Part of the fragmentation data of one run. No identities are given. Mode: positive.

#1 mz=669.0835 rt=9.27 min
mz | 669.082 | 667.379 | 666.726 | 666.055 | 507.296 | 459.781 | 454.272 | 447.271 | 447.235 | 432.250 | 405.227 | 389.238 | 389.203 | 374.712 | 366.221 | 159.129 | 157.116 | 133.081
I(rel) | 999 | 20 | 39 | 20 | 26 | 19 | 23 | 30 | 23 | 23 | 25 | 26 | 20 | 27 | 28 | 20 | 22 | 30

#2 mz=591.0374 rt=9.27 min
mz | 591.034 | 588.362 | 587.863 | 565.325 | 563.362 | 555.839 | 505.330 | 489.293 | 449.256 | 448.279 | 447.276 | 435.236 | 429.267 | 389.239 | 377.202 | 373.217 | 329.176 | 117.087
I(rel) | 999 | 58 | 39 | 35 | 54 | 45 | 36 | 64 | 68 | 50 | 61 | 46 | 49 | 66 | 39 | 49 | 41 | 94

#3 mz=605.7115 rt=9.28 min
mz | 605.709 | 603.379 | 581.321 | 548.841 | 519.807 | 461.266 | 447.274 | 435.244 | 404.261 | 403.231 | 402.222 | 388.196 | 366.203 | 331.198 | 319.169 | 308.672 | 118.072 | 103.039
I(rel) | 999 | 105 | 40 | 53 | 67 | 95 | 90 | 58 | 38 | 53 | 40 | 54 | 42 | 50 | 41 | 38 | 38 | 65

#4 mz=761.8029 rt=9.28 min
mz | 761.803 | 759.996 | 759.493 | 758.994 | 758.493 | 757.990 | 757.491 | 728.468 | 715.090 | 491.792 | 133.081
I(rel) | 966 | 73 | 179 | 364 | 863 | 999 | 90 | 51 | 58 | 45 | 45

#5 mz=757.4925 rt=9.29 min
mz | 757.493 | 738.488 | 737.475 | 732.452 | 680.445 | 679.435 | 637.392 | 621.399 | 563.359 | 505.319 | 447.273 | 390.239 | 389.236 | 331.195 | 313.192 | 144.071 | 117.086 | 115.070
I(rel) | 999 | 7 | 15 | 11 | 7 | 12 | 9 | 10 | 10 | 11 | 17 | 9 | 12 | 14 | 8 | 8 | 18 | 7

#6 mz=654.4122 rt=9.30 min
mz | 654.410 | 652.380 | 568.328 | 563.354 | 508.296 | 476.287 | 468.782 | 446.268 | 389.240 | 373.726 | 367.208 | 366.221 | 364.155 | 177.106 | 133.084 | 117.085 | 115.073 | 87.040
I(rel) | 999 | 36 | 27 | 26 | 26 | 26 | 26 | 28 | 40 | 24 | 24 | 26 | 24 | 44 | 34 | 24 | 45 | 29

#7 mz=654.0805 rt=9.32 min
mz | 654.081 | 651.721 | 635.887 | 635.650 | 563.354 | 509.271 | 491.309 | 460.274 | 451.244 | 447.282 | 425.756 | 389.240 | 349.174 | 313.191 | 177.109 | 175.127 | 115.072 | 89.057
I(rel) | 999 | 25 | 24 | 23 | 40 | 22 | 22 | 23 | 23 | 40 | 29 | 26 | 32 | 31 | 44 | 23 | 30 | 24

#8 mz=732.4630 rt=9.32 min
mz | 732.463 | 730.113 | 729.441 | 728.980 | 711.427 | 685.745 | 521.312 | 483.295 | 463.276 | 462.270 | 391.222 | 374.216 | 338.189 | 177.108 | 175.126 | 117.089 | 115.070 | 108.080
I(rel) | 999 | 21 | 28 | 22 | 21 | 21 | 24 | 21 | 24 | 24 | 21 | 29 | 24 | 26 | 26 | 39 | 30 | 21

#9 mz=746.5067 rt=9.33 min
mz | 737.483 | 680.455 | 679.443 | 622.405 | 621.405 | 619.386 | 563.358 | 506.319 | 505.321 | 448.279 | 447.282 | 389.242 | 331.199 | 313.191 | 233.171 | 175.130 | 157.118 | 117.087
I(rel) | 495 | 344 | 371 | 355 | 827 | 324 | 827 | 295 | 793 | 499 | 804 | 999 | 381 | 311 | 523 | 365 | 375 | 616

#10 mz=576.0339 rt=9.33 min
mz | 576.034 | 573.383 | 563.361 | 505.318 | 504.304 | 449.255 | 447.286 | 446.244 | 433.236 | 419.251 | 405.242 | 389.234 | 347.191 | 331.209 | 191.131 | 147.004 | 117.085 | 87.041
I(rel) | 999 | 59 | 78 | 64 | 49 | 64 | 79 | 73 | 53 | 54 | 98 | 82 | 55 | 56 | 53 | 49 | 58 | 74

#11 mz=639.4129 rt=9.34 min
mz | 639.410 | 637.421 | 635.900 | 624.641 | 605.374 | 569.858 | 521.314 | 461.284 | 447.283 | 373.221 | 371.227 | 255.157 | 197.110 | 184.888 | 177.112 | 117.087 | 115.074 | 87.044
I(rel) | 999 | 24 | 45 | 25 | 28 | 33 | 33 | 38 | 37 | 34 | 25 | 31 | 27 | 32 | 33 | 30 | 24 | 33

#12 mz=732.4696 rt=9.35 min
mz | 732.470 | 730.106 | 728.996 | 727.434 | 726.791 | 723.454 | 710.460 | 695.443 | 684.095 | 490.803 | 489.297 | 484.285 | 433.245 | 432.267 | 361.211 | 144.075 | 133.082 | 117.090
I(rel) | 999 | 20 | 24 | 21 | 19 | 20 | 22 | 22 | 22 | 19 | 20 | 22 | 21 | 21 | 26 | 52 | 29 | 26

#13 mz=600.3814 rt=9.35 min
mz | 600.379 | 581.032 | 563.365 | 535.298 | 505.332 | 505.285 | 447.281 | 439.268 | 421.226 | 389.235 | 375.187 | 362.171 | 331.202 | 305.151 | 263.148 | 117.090 | 103.072 | 103.042
I(rel) | 999 | 89 | 72 | 51 | 77 | 59 | 93 | 61 | 58 | 73 | 59 | 66 | 77 | 53 | 60 | 65 | 50 | 77

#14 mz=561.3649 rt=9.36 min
mz | 561.365 | 559.432 | 545.359 | 540.848 | 511.264 | 505.325 | 477.315 | 461.276 | 447.289 | 438.279 | 429.270 | 389.242 | 361.216 | 232.973 | 184.887 | 175.129 | 165.920 | 137.101
I(rel) | 999 | 72 | 64 | 71 | 83 | 69 | 76 | 76 | 174 | 68 | 66 | 102 | 100 | 63 | 93 | 85 | 68 | 66

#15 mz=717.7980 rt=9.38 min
mz | 717.799 | 716.114 | 715.452 | 714.778 | 671.090 | 581.336 | 512.329 | 490.303 | 475.297 | 454.281 | 440.261 | 433.244 | 375.238 | 373.735 | 233.171 | 144.075 | 115.073 | 89.058
I(rel) | 999 | 17 | 26 | 34 | 25 | 20 | 20 | 19 | 23 | 18 | 20 | 23 | 18 | 17 | 38 | 18 | 19 | 19

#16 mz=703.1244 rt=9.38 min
mz | 703.124 | 700.434 | 700.098 | 681.453 | 654.761 | 483.304 | 479.277 | 449.269 | 347.202 | 329.195 | 177.109 | 175.132 | 172.111 | 145.083 | 133.085 | 117.091 | 108.084 | 99.077
I(rel) | 999 | 29 | 25 | 16 | 20 | 16 | 22 | 17 | 19 | 16 | 28 | 22 | 16 | 18 | 24 | 18 | 16 | 16

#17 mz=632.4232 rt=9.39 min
mz | 630.401 | 630.068 | 629.737 | 629.401 | 541.841 | 506.329 | 505.322 | 503.314 | 483.306 | 447.288 | 425.256 | 389.249 | 380.236 | 363.197 | 313.197 | 305.154 | 118.090 | 117.089
I(rel) | 548 | 539 | 585 | 437 | 428 | 440 | 403 | 444 | 571 | 999 | 428 | 545 | 615 | 596 | 407 | 647 | 394 | 619

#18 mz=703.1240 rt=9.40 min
mz | 703.123 | 700.098 | 697.400 | 665.447 | 654.429 | 639.408 | 637.400 | 463.283 | 447.266 | 407.220 | 403.746 | 396.740 | 391.235 | 366.237 | 361.212 | 255.153 | 177.113 | 99.082
I(rel) | 999 | 18 | 18 | 17 | 22 | 17 | 20 | 16 | 17 | 16 | 14 | 18 | 19 | 14 | 14 | 14 | 14 | 23

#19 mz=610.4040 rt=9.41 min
mz | 610.402 | 607.715 | 591.392 | 545.346 | 505.328 | 448.292 | 447.287 | 435.249 | 410.264 | 390.257 | 389.242 | 377.210 | 361.219 | 313.194 | 175.129 | 133.085 | 117.091 | 89.059
I(rel) | 999 | 33 | 27 | 26 | 40 | 28 | 34 | 31 | 29 | 30 | 51 | 34 | 27 | 31 | 32 | 26 | 66 | 68

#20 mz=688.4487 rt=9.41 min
mz | 688.449 | 686.102 | 685.756 | 685.424 | 639.391 | 507.305 | 505.325 | 464.284 | 463.280 | 405.245 | 403.246 | 388.739 | 361.220 | 305.152 | 177.112 | 133.085 | 117.090 | 87.042
I(rel) | 999 | 22 | 33 | 24 | 19 | 20 | 20 | 17 | 23 | 19 | 27 | 19 | 21 | 19 | 20 | 21 | 23 | 20

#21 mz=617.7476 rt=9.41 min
mz | 615.060 | 614.720 | 563.369 | 505.327 | 490.299 | 461.288 | 447.287 | 432.261 | 410.254 | 403.238 | 389.249 | 380.250 | 377.212 | 375.229 | 350.213 | 313.196 | 133.083 | 117.091
I(rel) | 591 | 728 | 578 | 732 | 879 | 601 | 822 | 812 | 588 | 665 | 688 | 999 | 675 | 575 | 538 | 658 | 565 | 845

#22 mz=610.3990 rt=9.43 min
mz | 610.396 | 607.397 | 565.346 | 563.363 | 561.349 | 505.321 | 493.290 | 489.332 | 449.265 | 424.258 | 410.246 | 389.248 | 371.239 | 219.160 | 133.083 | 117.091 | 115.073 | 99.078
I(rel) | 999 | 19 | 23 | 19 | 20 | 31 | 19 | 19 | 21 | 19 | 19 | 35 | 20 | 18 | 26 | 19 | 19 | 18

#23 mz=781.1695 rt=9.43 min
mz | 781.168 | 734.446 | 732.810 | 727.449 | 727.141 | 726.796 | 679.458 | 621.404 | 563.365 | 505.321 | 462.273 | 455.265 | 454.277 | 447.285 | 389.246 | 175.130 | 133.082 | 117.089
I(rel) | 999 | 32 | 35 | 30 | 34 | 30 | 30 | 42 | 43 | 43 | 32 | 30 | 31 | 40 | 45 | 38 | 30 | 50

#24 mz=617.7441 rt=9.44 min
mz | 615.724 | 615.394 | 615.055 | 606.399 | 605.370 | 595.712 | 595.390 | 590.713 | 505.326 | 490.302 | 448.287 | 447.284 | 403.239 | 389.241 | 374.219 | 313.195 | 197.114 | 117.090
I(rel) | 536 | 460 | 542 | 632 | 472 | 846 | 485 | 463 | 667 | 556 | 495 | 712 | 903 | 999 | 639 | 782 | 460 | 533

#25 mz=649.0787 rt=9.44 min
mz | 649.078 | 647.432 | 629.404 | 625.068 | 624.732 | 621.422 | 563.356 | 505.322 | 476.290 | 468.786 | 447.283 | 447.261 | 390.241 | 389.241 | 381.232 | 197.115 | 115.074 | 108.085
I(rel) | 999 | 47 | 95 | 69 | 56 | 52 | 55 | 73 | 45 | 79 | 48 | 43 | 45 | 48 | 52 | 46 | 46 | 49

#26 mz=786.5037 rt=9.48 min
mz | 786.505 | 766.800 | 766.472 | 766.131 | 737.467 | 679.428 | 622.391 | 621.392 | 564.359 | 563.350 | 505.312 | 447.271 | 389.235 | 371.221 | 314.195 | 233.164 | 175.126 | 157.115
I(rel) | 999 | 11 | 10 | 8 | 12 | 9 | 7 | 15 | 7 | 16 | 19 | 15 | 17 | 8 | 7 | 8 | 10 | 8

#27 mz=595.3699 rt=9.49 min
mz | 595.369 | 592.105 | 563.357 | 521.304 | 506.318 | 505.316 | 475.283 | 467.285 | 449.251 | 447.275 | 445.260 | 417.252 | 389.234 | 380.231 | 331.195 | 318.661 | 157.117 | 117.084
I(rel) | 999 | 19 | 25 | 19 | 19 | 33 | 38 | 18 | 34 | 27 | 19 | 22 | 21 | 19 | 65 | 17 | 21 | 43

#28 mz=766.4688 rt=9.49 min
mz | 766.469 | 743.081 | 712.769 | 712.418 | 681.378 | 507.292 | 377.194 | 375.200 | 367.256 | 367.203 | 157.114 | 151.076 | 133.082 | 117.085 | 115.070 | 108.080 | 99.077 | 87.039
I(rel) | 999 | 20 | 21 | 27 | 20 | 21 | 21 | 23 | 20 | 26 | 26 | 33 | 32 | 50 | 29 | 48 | 23 | 28

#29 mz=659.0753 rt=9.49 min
mz | 659.075 | 638.874 | 593.361 | 563.318 | 535.311 | 505.312 | 449.243 | 447.275 | 433.266 | 429.262 | 391.212 | 389.232 | 361.198 | 352.197 | 175.128 | 157.114 | 157.096 | 99.078
I(rel) | 999 | 15 | 14 | 20 | 17 | 19 | 24 | 17 | 14 | 14 | 17 | 22 | 22 | 18 | 19 | 14 | 16 | 16

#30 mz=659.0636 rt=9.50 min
mz | 659.062 | 656.379 | 639.366 | 627.879 | 593.351 | 563.337 | 489.275 | 465.250 | 454.252 | 447.266 | 435.246 | 305.142 | 175.119 | 166.080 | 157.113 | 133.078 | 117.084 | 115.067
I(rel) | 999 | 30 | 21 | 17 | 16 | 16 | 18 | 18 | 21 | 17 | 16 | 16 | 16 | 16 | 17 | 20 | 24 | 17

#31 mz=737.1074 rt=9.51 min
mz | 737.107 | 735.445 | 734.742 | 734.440 | 734.095 | 690.394 | 689.406 | 688.743 | 688.418 | 683.382 | 665.383 | 405.208 | 381.717 | 177.100 | 151.071 | 133.076 | 117.085 | 115.067
I(rel) | 999 | 19 | 17 | 20 | 17 | 27 | 19 | 20 | 15 | 16 | 16 | 18 | 19 | 16 | 15 | 23 | 15 | 18

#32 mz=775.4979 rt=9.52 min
mz | 752.439 | 751.774 | 751.447 | 737.455 | 679.416 | 621.378 | 564.345 | 563.343 | 506.303 | 505.302 | 447.265 | 390.225 | 389.227 | 233.161 | 177.104 | 175.122 | 117.084 | 115.068
I(rel) | 329 | 464 | 433 | 486 | 610 | 665 | 466 | 683 | 348 | 999 | 812 | 337 | 920 | 382 | 342 | 447 | 511 | 432

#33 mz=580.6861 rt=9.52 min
mz | 580.683 | 563.339 | 521.312 | 503.304 | 467.771 | 447.262 | 420.237 | 419.238 | 402.243 | 395.232 | 389.228 | 371.227 | 361.193 | 347.178 | 175.120 | 139.068 | 117.082 | 115.068
I(rel) | 999 | 32 | 32 | 21 | 22 | 42 | 24 | 24 | 23 | 25 | 59 | 20 | 23 | 29 | 35 | 21 | 21 | 29

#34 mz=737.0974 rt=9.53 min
mz | 737.097 | 735.418 | 697.388 | 688.410 | 682.719 | 668.485 | 667.367 | 623.344 | 551.302 | 433.242 | 405.213 | 381.204 | 319.145 | 177.098 | 133.077 | 117.085 | 115.067 | 89.053
I(rel) | 999 | 23 | 17 | 17 | 17 | 15 | 19 | 17 | 15 | 19 | 25 | 17 | 15 | 23 | 25 | 22 | 17 | 15

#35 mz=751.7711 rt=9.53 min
mz | 751.772 | 749.956 | 708.094 | 705.405 | 599.356 | 593.802 | 541.298 | 432.233 | 419.234 | 402.211 | 393.182 | 389.222 | 374.195 | 349.156 | 166.076 | 133.074 | 117.082 | 115.064
I(rel) | 999 | 16 | 18 | 15 | 16 | 16 | 17 | 17 | 19 | 16 | 18 | 15 | 17 | 19 | 26 | 49 | 19 | 20

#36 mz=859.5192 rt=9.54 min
mz | 859.521 | 815.810 | 815.478 | 815.146 | 768.444 | 766.789 | 651.371 | 593.342 | 536.305 | 447.257 | 389.217 | 244.147 | 206.127 | 186.110 | 175.120 | 117.083 | 115.066 | 99.075
I(rel) | 999 | 18 | 18 | 15 | 14 | 12 | 18 | 26 | 13 | 16 | 12 | 12 | 12 | 19 | 22 | 26 | 12 | 16

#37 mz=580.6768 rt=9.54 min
mz | 580.676 | 453.754 | 453.244 | 447.259 | 445.240 | 424.228 | 401.217 | 395.214 | 389.221 | 371.208 | 361.190 | 331.186 | 133.076 | 117.082
I(rel) | 999 | 20 | 28 | 32 | 22 | 27 | 27 | 32 | 32 | 25 | 31 | 47 | 25 | 39

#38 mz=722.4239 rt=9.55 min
mz | 722.422 | 719.758 | 719.642 | 719.399 | 674.055 | 565.310 | 519.293 | 505.289 | 477.267 | 447.253 | 395.219 | 360.183 | 359.200 | 316.158 | 177.099 | 157.112 | 133.076 | 99.073
I(rel) | 999 | 17 | 20 | 27 | 18 | 19 | 24 | 22 | 16 | 17 | 20 | 32 | 21 | 18 | 22 | 18 | 19 | 27

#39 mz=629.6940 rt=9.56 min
mz | 629.690 | 628.095 | 627.842 | 621.359 | 609.329 | 607.356 | 563.322 | 535.295 | 497.267 | 493.243 | 447.257 | 419.222 | 405.205 | 375.192 | 368.176 | 175.115 | 117.079 | 97.053
I(rel) | 999 | 205 | 114 | 28 | 27 | 33 | 54 | 27 | 32 | 29 | 30 | 30 | 32 | 27 | 31 | 39 | 41 | 35

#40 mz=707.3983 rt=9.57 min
mz | 707.398 | 705.380 | 705.057 | 704.706 | 695.392 | 688.051 | 659.377 | 659.039 | 637.344 | 609.310 | 535.293 | 519.786 | 468.254 | 432.226 | 405.210 | 133.072 | 117.079 | 115.063
I(rel) | 999 | 58 | 24 | 32 | 22 | 23 | 24 | 37 | 27 | 21 | 28 | 23 | 27 | 28 | 25 | 41 | 25 | 24

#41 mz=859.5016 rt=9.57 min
mz | 859.500 | 846.460 | 815.791 | 815.442 | 815.115 | 814.785 | 801.462 | 800.789 | 800.432 | 800.114 | 767.465 | 651.365 | 477.254 | 419.220 | 175.118 | 157.086 | 117.084 | 115.065
I(rel) | 999 | 29 | 29 | 48 | 47 | 40 | 29 | 38 | 38 | 30 | 31 | 30 | 29 | 32 | 44 | 32 | 30 | 31

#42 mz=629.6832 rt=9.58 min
mz | 629.681 | 628.081 | 627.830 | 623.324 | 607.335 | 579.307 | 505.278 | 497.265 | 447.243 | 437.224 | 389.207 | 381.190 | 375.192 | 233.148 | 175.113 | 133.069 | 117.078 | 115.062
I(rel) | 999 | 41 | 44 | 21 | 16 | 19 | 32 | 22 | 53 | 17 | 30 | 20 | 23 | 16 | 17 | 20 | 16 | 19

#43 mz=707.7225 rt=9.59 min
mz | 707.722 | 705.044 | 704.707 | 659.355 | 565.289 | 507.251 | 493.247 | 477.249 | 468.243 | 440.220 | 432.727 | 417.215 | 405.202 | 403.209 | 393.170 | 319.136 | 117.077 | 115.063
I(rel) | 999 | 14 | 11 | 12 | 13 | 13 | 14 | 14 | 14 | 12 | 11 | 13 | 12 | 14 | 14 | 12 | 23 | 11

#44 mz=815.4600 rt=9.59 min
mz | 815.465 | 813.419 | 797.420 | 771.419 | 771.072 | 761.080 | 760.729 | 621.347 | 564.310 | 563.311 | 505.273 | 447.241 | 426.197 | 389.207 | 291.183 | 186.103 | 175.113 | 117.078
I(rel) | 999 | 15 | 13 | 12 | 16 | 14 | 12 | 28 | 13 | 16 | 17 | 29 | 15 | 18 | 14 | 18 | 18 | 22

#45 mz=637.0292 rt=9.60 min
mz | 615.008 | 563.311 | 505.276 | 490.261 | 467.248 | 461.238 | 447.242 | 433.226 | 432.722 | 432.219 | 403.202 | 389.206 | 374.189 | 371.198 | 351.185 | 331.173 | 175.112 | 117.078
I(rel) | 424 | 424 | 636 | 567 | 432 | 575 | 999 | 444 | 422 | 428 | 493 | 974 | 532 | 432 | 428 | 543 | 563 | 547

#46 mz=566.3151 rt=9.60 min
mz | 566.315 | 563.299 | 549.289 | 547.956 | 535.301 | 447.243 | 431.240 | 421.264 | 389.204 | 375.192 | 327.184 | 313.165 | 184.869 | 158.942 | 117.079 | 103.064 | 87.035 | 52.038
I(rel) | 999 | 39 | 44 | 36 | 41 | 44 | 47 | 39 | 59 | 48 | 79 | 75 | 46 | 45 | 50 | 41 | 41 | 37

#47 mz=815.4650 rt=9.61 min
mz | 815.467 | 795.450 | 771.083 | 770.743 | 737.408 | 679.384 | 622.346 | 621.348 | 563.309 | 505.278 | 447.242 | 426.214 | 389.207 | 313.160 | 233.148 | 175.115 | 117.076 | 115.061
I(rel) | 999 | 10 | 12 | 9 | 12 | 17 | 10 | 9 | 18 | 11 | 21 | 9 | 15 | 9 | 14 | 10 | 31 | 13

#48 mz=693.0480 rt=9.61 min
mz | 693.047 | 690.376 | 644.694 | 637.340 | 497.266 | 419.216 | 417.212 | 410.201 | 405.197 | 381.184 | 374.192 | 349.142 | 345.165 | 187.089 | 151.069 | 133.070 | 117.077 | 99.067
I(rel) | 999 | 16 | 15 | 21 | 21 | 18 | 15 | 15 | 18 | 19 | 16 | 15 | 14 | 16 | 15 | 15 | 17 | 17

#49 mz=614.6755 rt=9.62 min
mz | 614.673 | 563.312 | 507.255 | 504.267 | 477.250 | 463.227 | 447.241 | 445.220 | 433.226 | 391.186 | 389.211 | 375.186 | 371.195 | 313.161 | 133.071 | 117.077 | 108.071 | 99.068
I(rel) | 999 | 22 | 22 | 20 | 29 | 19 | 35 | 17 | 22 | 30 | 44 | 19 | 24 | 22 | 17 | 38 | 27 | 19

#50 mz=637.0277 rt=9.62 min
mz | 635.083 | 634.345 | 621.341 | 615.679 | 615.338 | 615.005 | 614.673 | 563.310 | 490.260 | 453.240 | 447.237 | 431.222 | 429.230 | 389.206 | 377.175 | 319.139 | 233.148 | 117.079
I(rel) | 554 | 631 | 604 | 563 | 586 | 766 | 755 | 563 | 745 | 495 | 999 | 524 | 604 | 637 | 572 | 486 | 483 | 483

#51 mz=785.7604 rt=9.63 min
mz | 785.763 | 737.406 | 736.714 | 731.739 | 731.395 | 707.718 | 614.323 | 571.287 | 555.291 | 468.244 | 432.213 | 377.168 | 346.170 | 186.103 | 157.103 | 117.078 | 99.068 | 87.036
I(rel) | 999 | 43 | 30 | 39 | 20 | 26 | 21 | 23 | 24 | 26 | 21 | 23 | 21 | 20 | 24 | 30 | 23 | 21

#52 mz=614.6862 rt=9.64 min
mz | 614.685 | 579.324 | 563.323 | 521.274 | 505.287 | 504.280 | 503.273 | 447.251 | 438.242 | 433.236 | 409.228 | 389.212 | 371.203 | 347.174 | 331.177 | 313.170 | 117.082 | 108.076
I(rel) | 999 | 22 | 18 | 13 | 23 | 15 | 16 | 20 | 15 | 15 | 15 | 26 | 19 | 21 | 16 | 16 | 14 | 16

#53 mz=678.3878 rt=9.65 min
mz | 678.387 | 676.380 | 676.122 | 675.872 | 675.609 | 675.367 | 630.363 | 593.331 | 579.312 | 482.265 | 449.228 | 447.248 | 435.219 | 419.223 | 395.224 | 133.074 | 117.079 | 89.050
I(rel) | 999 | 23 | 24 | 27 | 58 | 28 | 29 | 19 | 20 | 23 | 26 | 22 | 20 | 21 | 21 | 20 | 35 | 22

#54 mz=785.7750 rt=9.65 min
mz | 785.778 | 750.416 | 739.405 | 739.073 | 737.084 | 711.372 | 693.068 | 607.829 | 556.293 | 542.284 | 527.290 | 511.273 | 491.266 | 463.240 | 338.174 | 151.067 | 133.072 | 117.080
I(rel) | 999 | 24 | 22 | 30 | 27 | 23 | 34 | 25 | 22 | 24 | 23 | 25 | 26 | 24 | 27 | 21 | 34 | 27

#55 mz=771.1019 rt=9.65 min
mz | 771.103 | 753.426 | 722.405 | 693.063 | 609.326 | 505.276 | 463.239 | 462.239 | 461.241 | 419.222 | 418.207 | 374.192 | 347.167 | 305.141 | 151.070 | 144.065 | 133.071 | 87.036
I(rel) | 999 | 18 | 18 | 17 | 27 | 25 | 22 | 18 | 22 | 17 | 19 | 23 | 18 | 19 | 17 | 17 | 30 | 18

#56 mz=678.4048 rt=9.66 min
mz | 678.404 | 676.394 | 676.151 | 675.883 | 675.641 | 675.379 | 512.283 | 505.301 | 475.266 | 449.245 | 431.227 | 421.215 | 419.230 | 395.220 | 347.180 | 305.134 | 133.078 | 117.081
I(rel) | 999 | 19 | 21 | 32 | 25 | 31 | 18 | 19 | 19 | 15 | 16 | 17 | 14 | 14 | 21 | 14 | 23 | 22

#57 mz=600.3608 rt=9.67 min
mz | 600.359 | 563.337 | 540.317 | 505.296 | 503.282 | 477.269 | 447.263 | 406.219 | 405.213 | 389.222 | 387.204 | 361.194 | 347.181 | 186.111 | 175.122 | 117.082 | 115.068 | 108.078
I(rel) | 999 | 21 | 17 | 33 | 22 | 21 | 22 | 22 | 18 | 26 | 19 | 22 | 18 | 20 | 25 | 33 | 22 | 17

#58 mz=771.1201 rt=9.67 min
mz | 771.121 | 727.092 | 722.427 | 722.094 | 717.079 | 716.753 | 709.419 | 686.386 | 683.361 | 639.349 | 433.234 | 418.717 | 410.215 | 359.190 | 188.089 | 177.105 | 144.066 | 133.075
I(rel) | 999 | 13 | 19 | 15 | 15 | 14 | 14 | 13 | 18 | 16 | 15 | 14 | 15 | 13 | 13 | 13 | 20 | 23

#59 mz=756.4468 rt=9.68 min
mz | 756.446 | 737.419 | 725.422 | 708.089 | 707.748 | 702.071 | 697.408 | 637.363 | 621.367 | 551.304 | 507.279 | 490.773 | 439.248 | 432.735 | 425.233 | 374.197 | 177.098 | 117.081
I(rel) | 999 | 20 | 20 | 29 | 34 | 30 | 20 | 20 | 21 | 22 | 19 | 24 | 22 | 20 | 23 | 20 | 25 | 20

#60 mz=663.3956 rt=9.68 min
mz | 663.395 | 661.377 | 661.039 | 593.342 | 566.331 | 537.292 | 535.302 | 519.287 | 477.267 | 406.217 | 405.217 | 389.219 | 361.196 | 175.122 | 117.081 | 115.068 | 108.081 | 87.037
I(rel) | 999 | 20 | 22 | 23 | 19 | 19 | 28 | 20 | 30 | 20 | 33 | 29 | 24 | 20 | 31 | 21 | 18 | 20

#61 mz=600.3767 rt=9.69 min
mz | 600.376 | 597.354 | 593.350 | 536.316 | 505.313 | 503.295 | 453.274 | 447.272 | 435.255 | 424.760 | 419.244 | 395.233 | 389.233 | 331.196 | 273.154 | 186.122 | 117.084 | 108.082
I(rel) | 999 | 15 | 22 | 17 | 18 | 18 | 21 | 46 | 15 | 14 | 23 | 16 | 49 | 24 | 17 | 15 | 23 | 16

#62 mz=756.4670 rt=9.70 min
mz | 756.467 | 753.449 | 707.775 | 678.754 | 585.338 | 521.306 | 512.307 | 505.294 | 497.306 | 432.251 | 418.235 | 403.224 | 233.163 | 217.118 | 177.106 | 144.068 | 133.081 | 117.086
I(rel) | 999 | 18 | 17 | 15 | 16 | 14 | 15 | 16 | 15 | 18 | 15 | 18 | 16 | 16 | 16 | 20 | 24 | 31

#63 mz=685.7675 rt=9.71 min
mz | 683.406 | 683.092 | 664.083 | 663.741 | 663.413 | 621.386 | 592.857 | 581.330 | 563.343 | 505.300 | 447.270 | 418.233 | 410.237 | 389.223 | 360.196 | 349.169 | 97.061 | 89.056
I(rel) | 405 | 313 | 313 | 544 | 999 | 229 | 244 | 225 | 346 | 264 | 755 | 303 | 246 | 481 | 259 | 515 | 244 | 223

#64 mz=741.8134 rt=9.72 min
mz | 741.813 | 739.462 | 693.118 | 688.097 | 637.397 | 521.310 | 504.820 | 476.786 | 425.257 | 419.255 | 410.252 | 403.238 | 361.213 | 349.179 | 233.171 | 187.112 | 133.082 | 117.089
I(rel) | 999 | 21 | 37 | 14 | 12 | 13 | 12 | 18 | 13 | 15 | 12 | 13 | 14 | 15 | 15 | 12 | 18 | 13

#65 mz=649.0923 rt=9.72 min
mz | 649.091 | 646.416 | 631.898 | 565.341 | 564.378 | 563.366 | 491.315 | 446.273 | 435.250 | 433.270 | 419.259 | 405.230 | 389.244 | 377.207 | 371.228 | 255.155 | 175.130 | 117.088
I(rel) | 999 | 27 | 30 | 22 | 23 | 24 | 21 | 22 | 21 | 22 | 30 | 24 | 29 | 20 | 20 | 29 | 37 | 41

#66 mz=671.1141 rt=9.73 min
mz | 668.755 | 668.419 | 649.416 | 649.087 | 648.758 | 541.332 | 512.316 | 505.331 | 483.298 | 454.276 | 447.286 | 421.235 | 396.234 | 389.245 | 329.186 | 305.151 | 133.085 | 117.089
I(rel) | 679 | 771 | 724 | 809 | 950 | 823 | 783 | 656 | 982 | 795 | 966 | 684 | 675 | 999 | 820 | 665 | 738 | 679

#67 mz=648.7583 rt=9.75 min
mz | 648.757 | 623.383 | 621.411 | 563.373 | 505.333 | 493.295 | 449.266 | 419.252 | 395.245 | 391.225 | 389.248 | 381.230 | 377.207 | 333.184 | 233.184 | 175.131 | 117.091 | 99.079
I(rel) | 999 | 16 | 16 | 19 | 19 | 12 | 14 | 19 | 15 | 13 | 24 | 22 | 18 | 13 | 13 | 22 | 19 | 13

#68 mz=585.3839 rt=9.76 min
mz | 585.385 | 549.354 | 518.320 | 492.322 | 489.820 | 489.318 | 447.289 | 433.266 | 402.249 | 389.250 | 387.235 | 375.228 | 373.233 | 317.198 | 313.203 | 299.173 | 117.090 | 108.086
I(rel) | 999 | 24 | 20 | 20 | 19 | 26 | 23 | 21 | 27 | 38 | 18 | 21 | 21 | 19 | 20 | 26 | 42 | 26

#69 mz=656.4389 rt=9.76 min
mz | 653.419 | 634.416 | 519.329 | 505.325 | 490.310 | 467.802 | 461.279 | 447.284 | 438.277 | 435.246 | 433.268 | 432.264 | 389.245 | 380.239 | 377.211 | 374.223 | 345.205 | 117.089
I(rel) | 624 | 909 | 673 | 919 | 697 | 760 | 680 | 977 | 665 | 692 | 641 | 860 | 994 | 729 | 923 | 680 | 631 | 999

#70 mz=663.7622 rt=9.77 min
mz | 663.762 | 621.401 | 609.368 | 569.356 | 563.362 | 519.318 | 505.323 | 490.303 | 466.269 | 461.278 | 447.282 | 435.250 | 432.260 | 389.241 | 380.737 | 374.219 | 175.126 | 117.089
I(rel) | 999 | 18 | 11 | 11 | 15 | 21 | 12 | 13 | 12 | 13 | 28 | 14 | 23 | 29 | 12 | 12 | 16 | 24

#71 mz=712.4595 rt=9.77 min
mz | 712.458 | 709.752 | 709.454 | 695.439 | 664.425 | 664.103 | 663.754 | 663.428 | 637.397 | 609.369 | 475.295 | 405.233 | 403.240 | 395.234 | 319.169 | 177.107 | 117.087 | 115.073
I(rel) | 999 | 15 | 17 | 15 | 27 | 15 | 19 | 23 | 19 | 19 | 15 | 24 | 18 | 21 | 16 | 15 | 15 | 21

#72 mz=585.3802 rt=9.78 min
mz | 585.381 | 583.865 | 563.374 | 549.345 | 539.343 | 505.323 | 491.316 | 448.282 | 447.281 | 409.752 | 402.743 | 402.244 | 390.253 | 389.241 | 331.202 | 317.193 | 234.171 | 117.086
I(rel) | 999 | 27 | 37 | 21 | 21 | 27 | 20 | 19 | 30 | 20 | 25 | 23 | 19 | 20 | 25 | 19 | 19 | 21

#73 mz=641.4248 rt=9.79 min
mz | 639.396 | 505.325 | 497.311 | 468.790 | 468.284 | 449.263 | 447.284 | 417.256 | 410.247 | 409.258 | 391.220 | 389.242 | 380.238 | 371.231 | 352.207 | 175.129 | 133.085 | 117.088
I(rel) | 571 | 463 | 450 | 450 | 722 | 634 | 999 | 412 | 445 | 443 | 559 | 519 | 477 | 530 | 457 | 448 | 507 | 397

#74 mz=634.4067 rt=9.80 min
mz | 634.405 | 632.144 | 631.894 | 631.636 | 621.404 | 563.356 | 549.351 | 505.322 | 475.289 | 447.278 | 429.270 | 405.233 | 389.235 | 313.193 | 117.087 | 108.082 | 99.078 | 87.040
I(rel) | 999 | 15 | 32 | 29 | 18 | 21 | 13 | 22 | 16 | 42 | 15 | 16 | 13 | 14 | 24 | 21 | 21 | 16

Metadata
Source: Mus musculus
Acquired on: maXis
Material: feces
Method: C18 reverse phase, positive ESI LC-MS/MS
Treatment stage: Post-treatment
Treatment: drinking water only (control)
Time: day after treatment: d17
